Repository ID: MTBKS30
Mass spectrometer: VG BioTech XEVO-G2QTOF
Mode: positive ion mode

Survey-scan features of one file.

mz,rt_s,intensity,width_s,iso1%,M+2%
413.181,752,1.2e2,13,-,-
125.088,752,1.2e2,6,-,-
184.985,753,2.3e2,4,-,-
536.161,753,2.0e2,2,-,-
365.166,753,3.0e2,3,-,-
397.166,753,1.1e2,6,-,-
557.101,754,4.1e2,4,-,-
335.194,754,2.7e2,4,-,-
235.185,754,1.5e2,5,-,-
367.190,754,3.6e2,5,-,-
207.157,754,2.4e2,5,-,-
363.153,754,1.7e2,8,-,-
130.159,756,4.1e2,8,-,-
254.156,756,2.9e2,8,-,-
136.019,756,1.3e2,8,-,-
422.300,756,1.2e2,5,-,-
240.159,756,3.5e2,8,-,-
236.144,756,2.5e2,13,-,-
129.066,756,1.4e2,5,-,-
184.988,757,2.3e2,11,-,-
141.959,757,1.4e2,5,-,-
351.192,758,2.9e2,13,-,-
198.147,758,1.5e2,4,-,-
136.023,758,1.2e2,8,-,-
234.966,758,3.3e2,3,-,-
158.117,759,1.9e2,8,-,-
231.102,759,2.4e2,9,-,-
129.113,759,2.0e2,8,-,-
425.163,759,1.6e2,5,-,-
225.169,759,1.6e2,13,-,-
255.160,759,1.5e2,3,-,-
182.188,759,1.3e2,6,-,-
365.169,760,3.0e2,8,-,-
112.086,760,2.7e2,9,-,-
363.159,760,1.7e2,7,-,-
429.008,760,1.5e2,4,-,-
427.169,760,1.1e2,4,-,-
184.133,760,3.9e2,10,-,-
171.146,760,2.6e2,21,-,-
70.066,761,1.8e2,10,-,-
191.964,761,1.2e2,12,-,-
100.077,762,1.8e2,19,-,-
130.121,762,1.1e2,7,-,-
187.126,762,1.5e2,10,-,-
353.210,762,1.4e2,7,-,-
422.300,762,1.2e2,5,-,-
111.022,764,2.2e2,3,-,-
102.075,764,1.7e2,5,-,-
379.154,765,1.5e2,5,-,-
349.175,765,3.5e2,7,31,-
189.961,765,1.8e2,6,-,-
158.117,766,3.6e2,3,-,-
127.040,767,3.6e2,6,-,-
355.106,767,2.0e2,3,-,-
180.005,768,2.9e2,3,-,-
90.006,768,1.3e2,3,-,-
145.956,769,3.4e2,3,-,-
313.906,769,2.4e2,5,-,-
117.959,769,2.2e2,4,-,-
108.022,769,1.8e2,5,-,-
224.992,770,3.0e2,6,-,-
284.907,770,2.7e2,7,-,-
147.928,770,1.5e2,5,-,-
155.968,770,1.6e2,5,-,-
137.963,772,3.5e2,5,-,-
109.022,772,3.5e2,3,-,-
125.964,772,1.9e2,6,-,-
108.961,772,1.3e2,4,-,-
242.983,773,2.0e2,6,-,-
140.948,773,1.8e2,5,-,-
140.952,773,3.6e2,6,-,-
328.895,773,1.2e2,1,-,-
158.002,773,2.5e2,5,-,-
176.951,773,2.2e2,2,-,-
110.522,773,2.2e2,5,-,-
279.092,773,1.3e2,2,-,-
183.960,774,1.8e2,5,-,-
242.977,774,1.1e2,3,-,-
141.979,774,1.7e2,1,-,-
168.998,774,1.6e2,4,-,-
124.956,775,1.7e2,5,-,-
199.988,775,1.6e2,6,-,-
238.940,775,1.2e2,3,-,-
258.910,775,2.2e2,3,-,-
91.508,775,1.7e2,1,-,-
214.897,775,1.4e2,1,-,-
313.816,775,1.4e2,3,-,-
193.005,775,1.4e2,3,-,-
258.884,775,2.2e2,2,-,-
190.953,775,1.8e2,3,-,-
159.981,775,1.4e2,4,-,-
253.928,775,1.2e2,3,-,-
166.989,775,1.2e2,2,-,-
353.835,775,2.8e2,1,-,-
125.968,775,1.7e2,3,-,-
341.810,776,2.4e2,3,-,-
249.914,776,2.0e2,3,-,-
255.916,776,1.6e2,2,-,-
108.023,776,1.4e2,9,-,-
143.041,777,1.3e2,4,-,-
